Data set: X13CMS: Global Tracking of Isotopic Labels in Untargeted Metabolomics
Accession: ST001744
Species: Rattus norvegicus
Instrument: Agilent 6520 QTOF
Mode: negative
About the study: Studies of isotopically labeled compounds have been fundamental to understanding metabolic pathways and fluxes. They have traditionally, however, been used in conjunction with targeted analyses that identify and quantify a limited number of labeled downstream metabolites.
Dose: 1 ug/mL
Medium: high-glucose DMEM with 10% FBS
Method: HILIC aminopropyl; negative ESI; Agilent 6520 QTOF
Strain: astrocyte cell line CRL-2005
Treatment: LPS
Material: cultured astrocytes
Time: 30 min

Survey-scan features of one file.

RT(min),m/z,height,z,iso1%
17.64,1094.906,3.1e3,-,-
17.64,587.996,2.7e3,-,-
17.64,859.940,2.6e3,-,-
17.64,802.467,2.6e3,-,-
17.64,1452.898,2.4e3,-,-
17.64,1371.897,2.4e3,-,-
17.64,1031.970,2.4e3,-,-
17.64,1364.910,2.3e3,-,-
17.64,1107.436,2.3e3,-,-
17.64,1346.928,2.3e3,-,-
17.66,790.941,4.8e3,-,-
17.66,1024.928,3.8e3,-,-
17.66,955.456,3.1e3,-,-
17.66,1323.927,2.7e3,-,-
17.66,1283.919,2.6e3,-,-
17.66,1187.927,2.5e3,-,-
17.66,1410.889,2.5e3,-,-
17.66,982.930,2.5e3,-,-
17.66,1023.932,2.4e3,-,-
17.66,1423.908,2.4e3,-,-
17.66,1223.936,2.2e3,-,-
17.67,612.022,4.6e3,-,-
17.67,1218.905,3.7e3,-,-
17.67,919.984,3.5e3,-,-
17.67,1147.926,3.1e3,-,-
17.67,941.926,2.8e3,-,-
17.67,1211.942,2.6e3,-,-
17.67,1066.434,2.6e3,-,-
17.67,1252.921,2.5e3,-,-
17.67,1272.914,2.3e3,-,-
17.69,996.947,7.0e3,1,43
17.69,749.951,6.7e3,-,-
17.69,942.926,4.1e3,-,-
17.69,901.924,4.0e3,-,-
17.69,914.454,3.5e3,-,-
17.69,776.014,3.5e3,-,-
17.69,1382.909,3.0e3,-,-
17.69,1276.901,2.8e3,-,-
17.69,1301.911,2.5e3,-,-
17.69,1170.929,2.5e3,-,-
17.69,239.075,2.4e3,-,-
17.69,1178.908,2.3e3,-,-
17.69,1189.437,2.2e3,-,-
17.70,871.944,4.0e3,-,-
17.70,784.985,3.7e3,-,-
17.70,585.944,3.4e3,-,-
17.70,1176.906,2.9e3,-,-
17.70,1043.990,2.8e3,-,-
17.70,849.919,2.6e3,-,-
17.70,1330.892,2.2e3,-,-
17.72,833.966,3.7e3,-,-
17.72,791.941,3.3e3,-,-
17.72,1288.912,2.7e3,-,-
17.72,1095.910,2.7e3,1,82
17.72,1322.913,2.5e3,-,-
17.72,1031.948,2.4e3,-,-
17.72,1077.453,2.3e3,-,-
17.72,1211.927,2.3e3,-,-
17.72,1412.893,2.2e3,-,-
17.72,833.450,2.2e3,-,-
17.74,866.970,4.1e3,-,-
17.74,1059.956,3.0e3,-,-
17.74,1037.456,2.9e3,-,-
17.74,900.921,2.8e3,-,-
17.74,1247.927,2.4e3,-,-
17.74,1248.890,2.4e3,-,-
17.74,1287.888,2.4e3,-,-
17.74,1335.909,2.4e3,-,-
17.74,1440.876,2.3e3,-,-
17.74,1044.943,2.3e3,-,-
17.75,1054.908,5.0e3,-,-
17.75,843.468,3.0e3,-,-
17.75,1194.878,2.9e3,-,-
17.75,949.958,2.7e3,-,-
17.75,1370.900,2.6e3,-,-
17.75,826.994,2.6e3,-,-
17.75,1271.434,2.5e3,-,-
17.75,1019.472,2.3e3,-,-
17.77,1136.911,4.0e3,1,59
17.77,1052.913,3.9e3,-,-
17.77,612.054,3.3e3,-,-
17.77,907.985,3.3e3,-,-
17.77,530.055,3.3e3,-,-
17.77,984.436,2.7e3,-,-
17.77,1277.897,2.7e3,-,-
17.77,1219.915,2.7e3,-,-
17.77,762.959,2.7e3,-,-
17.77,1246.888,2.5e3,-,-
17.77,872.454,2.4e3,-,-
17.78,914.947,9.0e3,-,-
17.78,872.943,5.2e3,1,68
17.78,955.947,3.7e3,-,-
17.78,837.963,3.1e3,-,-
17.78,1134.912,3.1e3,-,-
17.78,1079.948,2.8e3,-,-
17.78,1276.876,2.7e3,-,-
17.78,1160.454,2.4e3,-,-
17.78,815.477,2.2e3,-,-
17.80,774.026,9.9e3,-,-
17.80,972.906,5.7e3,-,-
17.80,971.921,3.8e3,-,-
17.80,720.959,3.3e3,-,-
17.80,859.924,2.7e3,-,-
17.80,1328.874,2.4e3,-,-
17.80,1289.912,2.4e3,-,-
17.80,1212.923,2.3e3,-,-
17.80,897.952,2.2e3,-,-
17.81,778.928,3.6e3,-,-
17.81,825.988,3.2e3,-,-
17.81,832.453,2.9e3,-,-
17.81,931.915,2.7e3,1,85
17.81,1247.895,2.6e3,-,-
17.81,1265.926,2.6e3,-,-
17.81,1025.433,2.5e3,2,127
17.81,1183.944,2.3e3,-,-
17.81,1000.898,2.3e3,-,-
17.81,750.448,2.2e3,-,-
17.83,866.989,3.6e3,-,-
17.83,962.003,3.6e3,-,-
17.83,725.903,3.1e3,-,-
17.83,708.936,3.1e3,-,-
17.83,818.923,3.0e3,-,-
17.83,855.475,3.0e3,-,-
17.83,1012.907,2.9e3,-,-
17.83,1358.868,2.8e3,-,-
17.83,831.451,2.6e3,-,-
17.83,1008.947,2.6e3,-,-
17.83,1041.886,2.5e3,-,-
17.83,725.971,2.4e3,-,-
17.83,1277.878,2.4e3,-,-
17.83,1082.885,2.3e3,-,-
17.84,737.915,4.0e3,-,-
17.84,670.946,3.6e3,-,-
17.84,873.452,3.4e3,-,-
17.84,891.928,3.3e3,-,-
17.84,777.922,2.9e3,-,-
17.84,867.950,2.8e3,-,-
17.84,1217.898,2.8e3,-,-
17.84,861.434,2.6e3,-,-
17.84,1125.918,2.5e3,-,-
17.84,1177.910,2.4e3,-,-
17.84,1399.869,2.4e3,1,88
17.86,983.927,3.9e3,-,-
17.86,761.946,3.5e3,-,-
17.86,943.930,3.3e3,-,-
17.86,719.954,2.8e3,-,-
17.86,919.952,2.7e3,-,-
17.86,1089.934,2.6e3,-,-
17.88,915.961,3.2e3,-,-
17.88,1013.910,3.0e3,-,-
17.88,913.454,2.6e3,-,-
17.88,1311.891,2.5e3,-,-
17.88,1264.916,2.3e3,-,-
17.89,447.982,4.7e3,-,-
17.89,860.928,4.1e3,-,-
17.89,930.906,3.4e3,-,-
17.89,1053.917,3.4e3,-,-
17.89,1135.914,3.2e3,-,-
17.89,791.932,3.1e3,-,-
17.89,892.914,2.7e3,-,-
17.89,967.954,2.6e3,-,-
17.89,696.925,2.5e3,-,-
17.89,785.950,2.5e3,-,-
17.89,645.959,2.4e3,-,-
17.89,907.968,2.3e3,-,-
17.89,1164.887,2.3e3,-,-
17.91,888.906,6.1e3,-,-
17.91,484.982,3.4e3,-,-
17.91,587.991,3.4e3,-,-
17.91,832.447,3.2e3,-,-
17.91,1124.946,2.8e3,-,-
17.91,1055.919,2.7e3,-,-
17.91,959.895,2.5e3,-,-
17.91,1083.909,2.5e3,-,-
17.91,1048.942,2.4e3,-,-
17.91,1359.871,2.3e3,-,-
17.92,1259.910,3.0e3,-,-
17.92,857.981,2.9e3,-,-
17.92,996.439,2.7e3,-,-
17.92,791.449,2.6e3,-,-
17.92,820.436,2.6e3,-,-
17.92,1271.904,2.5e3,-,-
17.92,1335.865,2.2e3,-,-
17.94,819.920,4.8e3,-,-
17.94,669.981,3.9e3,-,-
17.94,402.978,3.7e3,-,-
17.94,1030.869,3.5e3,-,-
17.94,766.903,3.0e3,-,-
17.94,931.899,3.0e3,-,-
17.94,867.934,2.8e3,-,-
17.94,902.434,2.6e3,1,80
17.94,972.421,2.4e3,-,-
17.94,985.954,2.4e3,-,-
17.94,1110.878,2.4e3,-,-
17.94,1312.877,2.3e3,-,-
17.94,1117.919,2.2e3,-,-
17.95,890.904,7.2e3,-,-
17.95,749.977,6.7e3,-,-
17.95,880.018,5.9e3,-,-
17.95,798.991,3.3e3,-,-
17.95,752.946,3.2e3,-,-
17.95,1258.885,2.5e3,-,-
17.95,891.427,2.3e3,-,-
17.95,1184.903,2.2e3,-,-
17.97,1277.867,2.4e3,1,87
17.97,1316.854,2.3e3,-,-
17.97,696.932,2.3e3,-,-
17.99,807.921,4.3e3,-,-
17.99,518.019,2.9e3,-,-
17.99,949.928,2.5e3,-,-
17.99,707.952,2.5e3,-,-
17.99,1101.949,2.5e3,-,-
17.99,199.978,2.4e3,-,-
17.99,1006.913,2.3e3,-,-
18.00,948.861,4.2e3,-,-
18.00,889.921,4.0e3,-,-
18.00,751.979,3.8e3,-,-
18.00,834.948,2.8e3,-,-
18.02,848.904,3.5e3,-,-
18.02,880.966,3.2e3,-,-
18.02,812.018,3.0e3,-,-
18.02,1112.869,2.8e3,-,-
18.02,1158.918,2.6e3,1,82
18.02,736.918,2.4e3,-,-
18.02,1324.868,2.4e3,-,-
18.02,877.886,2.4e3,-,-
18.03,94.979,2.7e3,-,-
18.03,763.982,2.7e3,-,-
18.03,750.444,2.3e3,-,-
18.05,970.906,4.5e3,1,86
18.05,365.980,4.4e3,-,-
18.05,849.904,3.1e3,-,-
18.05,884.947,3.1e3,-,-
18.05,767.908,2.9e3,-,-
18.05,950.879,2.5e3,-,-
18.05,890.412,2.4e3,-,-
18.05,1025.915,2.4e3,-,-
18.05,808.409,2.3e3,-,-
18.05,1031.899,2.3e3,-,-
18.06,505.995,3.6e3,-,-
18.06,985.932,2.5e3,-,-
18.06,879.407,2.4e3,-,-
18.06,703.920,2.3e3,-,-
18.08,808.903,8.9e3,-,-
18.08,806.904,8.3e3,-,-
18.08,821.962,3.3e3,-,-
18.08,785.911,2.6e3,-,-
18.08,943.917,2.5e3,-,-
18.08,1276.852,2.4e3,-,-
18.08,941.910,2.4e3,-,-
18.08,1065.902,2.3e3,-,-
18.10,724.902,9.9e3,-,-
18.10,693.997,4.0e3,-,-
18.10,503.943,3.6e3,-,-
18.10,421.942,3.5e3,-,-
18.10,801.945,2.5e3,-,-
18.10,1031.893,2.4e3,1,98
18.10,1114.864,2.4e3,-,-
18.11,283.054,3.7e3,-,-
18.11,506.939,3.6e3,-,-
18.11,775.975,3.1e3,-,-
18.11,649.032,2.5e3,-,-
18.11,974.904,2.5e3,-,-
18.11,575.979,2.2e3,-,-
18.13,588.942,3.6e3,-,-
18.13,657.987,3.6e3,-,-
18.13,843.936,3.4e3,-,-
18.13,809.926,3.4e3,-,-
18.13,760.822,3.0e3,-,-
18.13,847.929,2.6e3,-,-
18.13,857.953,2.4e3,-,-
18.14,667.993,6.4e3,-,-
18.14,739.959,3.3e3,-,-
18.14,339.939,3.1e3,-,-
18.14,836.897,2.7e3,-,-
18.14,947.888,2.6e3,-,-
18.14,1218.875,2.5e3,-,-
18.14,1029.887,2.3e3,-,-
18.14,795.879,2.3e3,-,-
18.14,214.011,2.2e3,-,-
18.16,586.004,6.6e3,-,-
18.16,402.973,3.7e3,-,-
18.16,600.022,3.4e3,-,-
18.16,798.971,3.0e3,-,-
18.16,868.879,2.7e3,-,-
18.16,861.923,2.6e3,-,-
18.16,567.023,2.6e3,-,-
18.16,1194.853,2.3e3,1,90
18.16,1043.912,2.2e3,-,-
18.17,599.950,3.1e3,-,-
18.17,403.028,2.5e3,-,-
18.17,974.892,2.5e3,-,-
18.17,916.925,2.3e3,-,-
18.19,730.039,7.8e3,-,-
18.19,504.014,7.5e3,-,-
18.19,779.916,2.9e3,-,-
18.19,767.897,2.8e3,-,-
18.19,761.928,2.7e3,-,-
18.19,949.889,2.6e3,-,-
18.19,260.927,2.5e3,-,-
18.20,866.862,4.7e3,-,-
18.20,812.024,4.2e3,-,-
18.20,864.861,3.6e3,-,-
18.20,751.962,3.5e3,-,-
18.20,821.943,3.3e3,-,-
18.20,919.887,2.5e3,-,-
18.20,754.885,2.4e3,-,-
18.20,907.871,2.2e3,-,-
18.22,648.038,9.4e3,-,-
18.22,810.906,3.8e3,-,-
18.22,892.905,3.3e3,-,-
18.22,903.937,2.7e3,-,-
18.22,959.879,2.5e3,-,-
18.22,261.055,2.4e3,-,-
18.24,845.947,3.2e3,-,-
18.24,342.009,3.0e3,-,-
18.24,731.003,2.5e3,-,-
18.24,1028.864,2.4e3,-,-
18.24,877.869,2.4e3,-,-
18.25,725.934,3.5e3,-,-
18.25,869.963,3.0e3,-,-
18.25,837.895,2.5e3,1,81
18.25,1020.931,2.5e3,-,-
18.25,1006.832,2.5e3,-,-
18.25,1032.863,2.4e3,-,-
18.25,1008.844,2.2e3,-,-
18.27,541.993,6.6e3,-,-
18.27,728.906,4.1e3,-,-
18.27,786.865,4.0e3,-,-
18.27,587.943,3.2e3,-,-
18.27,707.975,3.0e3,-,-
18.27,946.867,2.8e3,-,-
18.27,625.988,2.8e3,-,-
18.27,867.905,2.6e3,-,-
18.27,456.855,2.5e3,-,-
18.27,1136.879,2.5e3,-,-
18.27,411.976,2.4e3,-,-
18.28,642.899,9.4e3,-,-
18.28,787.985,4.5e3,-,-
18.28,681.979,4.2e3,-,-
18.28,611.985,3.6e3,-,-
18.28,564.899,3.6e3,-,-
18.28,400.889,3.0e3,-,-
18.28,755.880,2.5e3,-,-
18.28,843.906,2.5e3,-,-
18.30,646.905,3.9e3,-,-
18.30,902.952,3.2e3,-,-
18.30,676.820,2.7e3,-,-
18.30,649.022,2.6e3,-,-
18.30,926.841,2.3e3,-,-
18.32,644.900,9.9e3,-,-
18.32,820.958,3.4e3,-,-
18.32,214.008,2.9e3,-,-
18.32,754.901,2.4e3,-,-
18.32,825.878,2.3e3,-,-
18.33,562.897,9.8e3,-,-
18.33,480.896,8.0e3,-,-
18.33,702.858,7.1e3,-,-
18.33,705.993,6.0e3,-,-
18.33,700.859,5.4e3,-,-
18.33,782.862,5.0e3,-,-
18.33,821.923,3.3e3,-,-
18.33,950.864,2.6e3,-,-
18.33,423.941,2.3e3,-,-
18.35,623.995,7.1e3,-,-
18.35,681.970,4.0e3,-,-
18.35,119.972,3.0e3,-,-
18.35,836.894,2.4e3,-,-
18.35,257.045,2.2e3,-,-
18.36,765.937,3.1e3,-,-
18.36,461.990,3.0e3,-,-
18.36,484.997,3.0e3,-,-
18.36,581.041,2.7e3,-,-
18.36,737.893,2.3e3,-,-
18.36,493.980,2.3e3,-,-
18.36,927.919,2.3e3,-,-
18.38,478.896,8.1e3,-,-
18.38,215.045,6.5e3,-,-
18.38,799.889,2.6e3,-,-
18.38,1006.815,2.4e3,-,-
18.38,865.894,2.4e3,-,-
18.38,848.894,2.3e3,-,-
18.38,199.979,2.3e3,-,-
18.39,377.990,7.4e3,-,-
18.39,784.862,6.9e3,-,-
18.39,342.930,5.0e3,-,-
18.39,600.019,3.6e3,-,-
18.39,645.948,3.1e3,-,-
18.39,177.014,2.8e3,-,-
18.39,892.894,2.7e3,-,-
18.41,599.951,3.9e3,-,-
18.41,499.039,3.9e3,-,-
18.41,727.926,2.9e3,-,-
18.41,783.895,2.7e3,-,-
18.41,736.785,2.2e3,-,-
18.42,459.991,7.1e3,-,-
18.42,787.975,3.7e3,-,-
18.42,601.947,2.8e3,-,-
18.42,843.869,2.2e3,-,-
18.44,117.975,8.2e3,-,-
